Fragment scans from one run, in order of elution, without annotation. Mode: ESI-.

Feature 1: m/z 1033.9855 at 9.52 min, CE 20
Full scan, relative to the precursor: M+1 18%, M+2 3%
strong (>30%): 112.985
medium (5-30%): 68.995
weak (<5%): 1033.987

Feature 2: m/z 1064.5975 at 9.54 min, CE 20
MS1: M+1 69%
strong (>30%): 305.022 141.016
medium (5-30%): 223.019 91.049 142.018
weak (<5%): 206.062 803.211 251.938 435.409 73.976 143.035 789.473 224.020 949.686 479.447 774.576 954.443 84.865 528.669 59.013 525.358 730.661

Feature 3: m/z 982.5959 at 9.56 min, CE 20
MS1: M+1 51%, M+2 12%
strong (>30%): 141.016 223.020 807.989
medium (5-30%): 806.985 805.983 61.989 59.013 900.593
weak (<5%): 744.553 818.582 347.995 908.556 982.583 374.810 808.993 236.946 671.412 738.789

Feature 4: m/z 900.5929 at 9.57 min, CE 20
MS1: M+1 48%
strong (>30%): 141.016
medium (5-30%): 59.014
weak (<5%): 900.588 818.589

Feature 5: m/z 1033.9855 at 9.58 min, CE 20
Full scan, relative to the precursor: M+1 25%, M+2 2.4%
strong (>30%): 112.985
medium (5-30%): 68.995
weak (<5%): 1033.984

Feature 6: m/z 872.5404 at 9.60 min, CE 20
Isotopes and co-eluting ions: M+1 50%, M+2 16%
strong (>30%): 790.538 872.540
medium (5-30%): 791.540 327.230
weak (<5%): 283.258 112.986 283.242 596.556 156.909 334.318 241.144 791.086 57.033 133.099

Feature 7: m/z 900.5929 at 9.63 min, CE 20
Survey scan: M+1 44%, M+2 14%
strong (>30%): 141.016
medium (5-30%): 59.014
weak (<5%): 900.586 699.376 744.556 291.705 604.878 647.073 826.561

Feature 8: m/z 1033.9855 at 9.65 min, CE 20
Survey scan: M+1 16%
strong (>30%): 112.986
medium (5-30%): 68.995
weak (<5%): 1033.988

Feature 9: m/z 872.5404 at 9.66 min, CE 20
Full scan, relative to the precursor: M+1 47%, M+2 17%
strong (>30%): 790.540 872.542
medium (5-30%): 791.538 327.231
weak (<5%): 283.268 127.054 666.846 480.307 790.352 407.259 328.397 792.336 557.732 117.029

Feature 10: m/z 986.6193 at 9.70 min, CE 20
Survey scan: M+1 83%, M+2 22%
strong (>30%): 926.601 904.618
medium (5-30%): 927.604 986.620 395.245 199.977 949.888 160.983
weak (<5%): 901.593 632.361 846.250 42.028 118.966 76.099 878.606 465.143 132.045 323.973 863.818 58.942 905.625 946.334

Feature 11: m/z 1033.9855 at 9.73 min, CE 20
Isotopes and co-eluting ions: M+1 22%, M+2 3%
strong (>30%): 112.985
weak (<5%): 68.995 1033.991

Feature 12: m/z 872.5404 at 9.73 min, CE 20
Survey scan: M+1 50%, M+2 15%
strong (>30%): 790.538 872.542
medium (5-30%): 791.542 327.233 127.054 192.832
weak (<5%): 616.263 183.002 562.528 697.594 351.322 100.933 283.261 196.035 673.547 545.979 542.816 191.179 779.787 434.793 791.304 716.583

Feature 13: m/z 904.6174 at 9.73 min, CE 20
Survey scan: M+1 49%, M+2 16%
strong (>30%): 904.619
weak (<5%): 183.199

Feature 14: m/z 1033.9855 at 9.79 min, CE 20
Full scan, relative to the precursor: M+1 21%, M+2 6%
strong (>30%): 112.986
weak (<5%): 68.996 223.018 1033.986

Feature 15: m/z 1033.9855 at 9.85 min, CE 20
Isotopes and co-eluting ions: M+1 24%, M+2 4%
strong (>30%): 112.985
medium (5-30%): 68.996
weak (<5%): 1033.988

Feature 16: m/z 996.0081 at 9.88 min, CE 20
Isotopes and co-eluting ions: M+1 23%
strong (>30%): 581.954 805.983 469.944 357.929 593.979 693.970 603.955 481.962
medium (5-30%): 727.997 379.933 600.451 208.995 806.989 503.964 132.857 278.186 677.558 708.495 827.981 581.910 705.953 488.928

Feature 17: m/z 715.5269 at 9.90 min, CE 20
strong (>30%): 715.526 255.232
medium (5-30%): 309.280 281.246 283.263 357.928 245.915
weak (<5%): 451.279 253.215 111.005 469.945 703.188 371.708 128.039 182.969 68.911 586.205 100.968 652.788 492.878 711.681 318.082

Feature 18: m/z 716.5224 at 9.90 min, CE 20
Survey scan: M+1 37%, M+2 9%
strong (>30%): 716.526 281.248
medium (5-30%): 255.231 357.933 452.278 282.254 253.217
weak (<5%): 256.235 284.270 469.946 131.010 290.118 141.014 310.282 635.162 305.318 337.924 446.192 441.689 486.979 188.147 44.007

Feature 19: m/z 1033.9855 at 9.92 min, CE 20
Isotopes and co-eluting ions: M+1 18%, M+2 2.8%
strong (>30%): 112.985
medium (5-30%): 68.995
weak (<5%): 1033.988

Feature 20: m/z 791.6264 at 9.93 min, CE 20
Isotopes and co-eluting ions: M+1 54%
strong (>30%): 717.591
medium (5-30%): 718.591 791.626
weak (<5%): 168.042 732.555 718.539 663.019 316.251 284.266

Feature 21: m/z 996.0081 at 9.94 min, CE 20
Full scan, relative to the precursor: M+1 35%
strong (>30%): 581.959 357.927 469.943 603.957 693.966 805.991
medium (5-30%): 481.960 151.019 477.076 479.133 969.684 379.933 277.179 564.427 245.907 801.715 163.992 42.945 729.032 348.689 267.096 910.410

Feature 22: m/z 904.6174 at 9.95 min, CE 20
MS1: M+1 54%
strong (>30%): 904.618
medium (5-30%): 850.886 318.851 304.680 560.293 505.283 570.651 605.274 183.976 860.023 820.190 618.430 545.693 196.114 740.718 504.651 463.503 753.312
weak (<5%): 63.944 801.878 240.184 311.027

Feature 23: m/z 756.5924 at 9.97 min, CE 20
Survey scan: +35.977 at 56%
strong (>30%): 756.598 101.024
medium (5-30%): 215.853 473.394 220.121 428.663 141.018 556.774 315.053 718.771 308.720 702.044 222.245 407.701
weak (<5%): 614.779 576.903 674.486 563.889 703.003 651.314 699.211 593.005

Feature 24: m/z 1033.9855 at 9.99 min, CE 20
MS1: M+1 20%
strong (>30%): 112.985
medium (5-30%): 68.995
weak (<5%): 1033.986

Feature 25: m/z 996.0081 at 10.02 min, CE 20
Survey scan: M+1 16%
strong (>30%): 581.962 805.982 469.942 603.960 693.968
medium (5-30%): 357.927 789.988 379.931 131.011 975.478 784.025 245.918 151.021 175.141 425.166 593.974 227.896 504.979 608.541 325.169 341.935 956.247

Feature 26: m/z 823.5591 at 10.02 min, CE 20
strong (>30%): 823.560
medium (5-30%): 742.543
weak (<5%): 742.582 61.989 121.945 803.517 183.900 372.350 143.176 379.170 474.362 122.971 401.355 446.054 327.736 743.532 661.651 465.683 398.712 755.287 631.600 804.512

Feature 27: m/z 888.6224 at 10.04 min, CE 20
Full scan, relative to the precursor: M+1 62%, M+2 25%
strong (>30%): 888.621
medium (5-30%): 141.017
weak (<5%): 96.959 178.066 405.242 480.306 122.970 562.306 398.866 385.289 746.097 395.335 880.473 530.012 147.955 398.943 545.403 790.850 398.492 883.256 823.617 148.176

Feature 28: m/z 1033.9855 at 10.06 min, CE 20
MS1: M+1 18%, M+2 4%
strong (>30%): 112.985
medium (5-30%): 68.996
weak (<5%): 1033.976

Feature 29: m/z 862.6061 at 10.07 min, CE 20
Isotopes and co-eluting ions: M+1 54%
strong (>30%): 862.608
weak (<5%): 318.132 59.013 524.649 373.890 270.235 648.143 535.168 355.671 445.458 386.233 230.859 547.693 317.110 369.235 804.867 780.508 394.734 480.863 832.888 213.246 463.339

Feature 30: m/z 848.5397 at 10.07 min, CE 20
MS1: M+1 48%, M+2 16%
strong (>30%): 766.537 848.542
medium (5-30%): 767.542 303.230 283.265 452.904 502.989
weak (<5%): 276.785 766.319 183.058 770.043 811.535 338.211 766.463 601.267 639.985 767.686 563.221 443.107 480.314 766.810 760.468

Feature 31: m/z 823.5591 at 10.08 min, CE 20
strong (>30%): 823.560
medium (5-30%): 742.542 803.515
weak (<5%): 269.212 281.245 492.160 672.006 45.025 253.218 517.368 472.290 643.443 820.210 392.200 541.332 195.174 478.755 719.805 132.128 798.069 814.091 742.752

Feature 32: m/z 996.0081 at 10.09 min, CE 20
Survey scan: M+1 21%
strong (>30%): 581.960 805.982 357.931 693.969 603.962 469.944 727.986
medium (5-30%): 557.299 611.021 593.980 503.973 465.189 379.931 151.018 168.985 664.407 481.976 359.751 430.954 921.691 187.815 711.810

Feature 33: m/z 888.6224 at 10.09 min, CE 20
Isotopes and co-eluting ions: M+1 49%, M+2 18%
strong (>30%): 888.624
weak (<5%): 597.552 122.967 437.507

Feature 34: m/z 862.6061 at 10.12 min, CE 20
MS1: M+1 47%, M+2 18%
strong (>30%): 862.607
weak (<5%): 492.910 377.231 705.983 447.286 95.974 767.795

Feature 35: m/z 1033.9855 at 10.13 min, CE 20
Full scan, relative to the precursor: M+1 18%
strong (>30%): 112.986
medium (5-30%): 68.996
weak (<5%): 1033.986

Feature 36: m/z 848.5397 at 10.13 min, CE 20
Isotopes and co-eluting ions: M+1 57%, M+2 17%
strong (>30%): 766.538 848.540
medium (5-30%): 303.232 767.541 283.264
weak (<5%): 480.307 332.961 140.013 768.100 844.098 563.940 673.047 358.846 767.336

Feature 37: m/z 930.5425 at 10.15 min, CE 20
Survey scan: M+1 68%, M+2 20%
strong (>30%): 848.539 766.539
medium (5-30%): 767.540 930.533 849.549 283.273 782.921 283.837 910.598 455.110 361.979 184.869 248.157 175.995 674.648 606.670 122.970 849.003 303.231 158.977
weak (<5%): 585.464 756.616

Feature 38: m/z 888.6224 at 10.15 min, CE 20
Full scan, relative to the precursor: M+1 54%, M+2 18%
strong (>30%): 888.624
weak (<5%): 100.932 388.964

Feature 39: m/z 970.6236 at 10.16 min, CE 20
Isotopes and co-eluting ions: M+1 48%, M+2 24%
strong (>30%): 888.623
medium (5-30%): 889.622 970.624 910.600
weak (<5%): 667.304 415.724 806.524 910.508 790.518 382.199 301.345 387.682 701.078 379.190 889.259 950.528 914.671 889.031 271.886 890.120 498.805 560.974

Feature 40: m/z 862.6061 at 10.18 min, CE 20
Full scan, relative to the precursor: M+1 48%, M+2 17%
strong (>30%): 862.607
weak (<5%): 588.107 345.659 311.165 584.176 357.837 357.294 384.785 352.913 471.003 788.643 440.652 372.890

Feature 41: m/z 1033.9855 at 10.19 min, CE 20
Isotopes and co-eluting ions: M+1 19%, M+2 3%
strong (>30%): 112.986
medium (5-30%): 68.995 1033.987

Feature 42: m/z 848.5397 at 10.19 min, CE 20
strong (>30%): 766.539 848.540
medium (5-30%): 303.233 767.542 283.263
weak (<5%): 118.923 645.422 167.035 180.966 772.578 365.339 141.014 278.262 236.031 648.621 300.769 124.901

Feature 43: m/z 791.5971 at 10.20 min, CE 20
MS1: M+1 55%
strong (>30%): 61.988
medium (5-30%): 791.603 717.591
weak (<5%): 731.611 585.192 282.247 718.531 479.911 764.608 468.230 526.012

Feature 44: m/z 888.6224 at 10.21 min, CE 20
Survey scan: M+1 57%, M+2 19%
strong (>30%): 888.624
weak (<5%): 79.957

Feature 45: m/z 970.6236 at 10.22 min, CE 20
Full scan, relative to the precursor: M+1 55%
strong (>30%): 888.623
medium (5-30%): 889.623 970.627 910.604
weak (<5%): 172.943 911.605 838.636 910.913 687.135 888.846 638.246 256.720 666.292 908.534 432.253 85.007 625.233 562.310 400.059 122.968 299.340 888.525

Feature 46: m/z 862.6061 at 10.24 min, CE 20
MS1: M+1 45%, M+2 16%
strong (>30%): 862.607
weak (<5%): 635.397 795.774 837.548 375.027 132.942 784.826 674.780 167.970 241.119 378.988 232.091 661.330 719.461

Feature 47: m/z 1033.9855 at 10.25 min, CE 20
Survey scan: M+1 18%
strong (>30%): 112.985
medium (5-30%): 68.995
weak (<5%): 1033.984

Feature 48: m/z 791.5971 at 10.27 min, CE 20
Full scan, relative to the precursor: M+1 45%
strong (>30%): 61.988
medium (5-30%): 791.601 143.990 717.589 731.611 405.235 551.273
weak (<5%): 62.986 443.437 533.682 140.964 430.464 618.128 456.223 619.416 528.917 699.799 486.894 466.131 728.727 583.188 464.342

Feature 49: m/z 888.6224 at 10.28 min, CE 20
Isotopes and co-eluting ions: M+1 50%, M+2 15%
strong (>30%): 888.624
weak (<5%): 158.974 152.985 397.168

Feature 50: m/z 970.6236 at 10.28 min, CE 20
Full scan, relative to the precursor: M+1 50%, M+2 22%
strong (>30%): 888.626
medium (5-30%): 889.625 910.606 970.618 141.016 313.167 61.986 199.854 79.058 329.116 560.536
weak (<5%): 493.179 122.968 144.928 223.018 806.523 516.926 118.942 629.846 888.504 268.740 890.404

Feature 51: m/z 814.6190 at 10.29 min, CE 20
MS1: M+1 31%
strong (>30%): 85.007
medium (5-30%): 281.238 113.986 146.964 754.592 727.524 294.968 564.921 122.968
weak (<5%): 358.424 162.995 732.165 774.604 334.675 478.314 65.001 644.813 193.782 733.086 419.254 500.685 626.319

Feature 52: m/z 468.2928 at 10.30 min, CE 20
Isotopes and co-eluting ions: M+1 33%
strong (>30%): 61.989 408.282 141.016 59.013
medium (5-30%): 270.252 223.017 394.024 183.002 410.949 83.049
weak (<5%): 327.308 305.213 277.167 178.145 336.967 348.669 419.780 407.280 265.008 112.874 409.270 408.326

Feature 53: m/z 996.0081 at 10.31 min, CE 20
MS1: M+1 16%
strong (>30%): 469.944 357.931 603.958 581.955 805.983 379.932 341.931 693.973 593.974
medium (5-30%): 92.996 652.861 151.015 577.971 91.001 141.017 745.653 828.000 888.629 811.297 765.742 146.001 910.604

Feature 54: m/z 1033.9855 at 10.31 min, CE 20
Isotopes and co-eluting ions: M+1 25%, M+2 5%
strong (>30%): 112.985
medium (5-30%): 68.995

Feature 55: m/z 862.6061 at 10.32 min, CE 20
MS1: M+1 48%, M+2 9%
strong (>30%): 862.608
medium (5-30%): 357.912
weak (<5%): 187.952 576.753 818.917 670.620 581.461 287.785 552.885 635.306 584.128 824.936 624.798 360.019 616.444 59.013 842.615 548.353 684.514 455.474 144.088 612.688

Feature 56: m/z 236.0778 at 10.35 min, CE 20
strong (>30%): 132.047 48.976
medium (5-30%): 57.977 216.909 180.103 112.986 79.938 103.898 113.141 148.019
weak (<5%): 221.858

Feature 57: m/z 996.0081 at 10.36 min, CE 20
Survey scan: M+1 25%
strong (>30%): 581.956 141.018 805.984 693.970
medium (5-30%): 603.961 469.943 481.964 357.932 341.935 910.515 463.938 791.936 167.008 623.394 369.950 388.675 293.049 414.967 240.246 705.989 828.661 805.853

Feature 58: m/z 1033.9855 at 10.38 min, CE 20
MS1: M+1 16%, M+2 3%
strong (>30%): 112.985
medium (5-30%): 68.995
weak (<5%): 1033.982

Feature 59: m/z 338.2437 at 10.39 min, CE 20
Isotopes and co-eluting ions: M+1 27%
strong (>30%): 338.243
medium (5-30%): 320.231 112.075 106.009 249.941 262.138 77.090
weak (<5%): 256.236 183.848 225.161 130.990 125.072 178.860 139.024 225.270 254.088

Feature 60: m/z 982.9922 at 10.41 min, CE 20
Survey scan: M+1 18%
strong (>30%): 61.988 808.992
medium (5-30%): 141.014 982.996 122.967 805.982 807.986 395.002 678.979 223.021 533.538 406.993 765.300 180.976 806.990 808.914 945.928 108.069 59.013 690.208 183.872
weak (<5%): 343.028

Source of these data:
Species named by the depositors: Mesocricetus auratus
Instrument: Agilent 6545 QTOF
Study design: Untargeted lipidomics of Syrian hamster brain across hibernation stages: torpor, arousal and euthermic control. The study uses iterative MS/MS to annotate brain lipids and re-identify a methylated lysophosphatidic acid that increases in torpor.
This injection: chromatography: Reversed phase; Agilent InfinityLab Poroshell 120 EC-C18 (100 x 3mm,2.7um); material: Brain
Dataset: Advanced Lipidomics Using UHPLC-ESI-QTOF-MS/MS Reveals Novel Lipids in Hibernating Syrian Hamsters
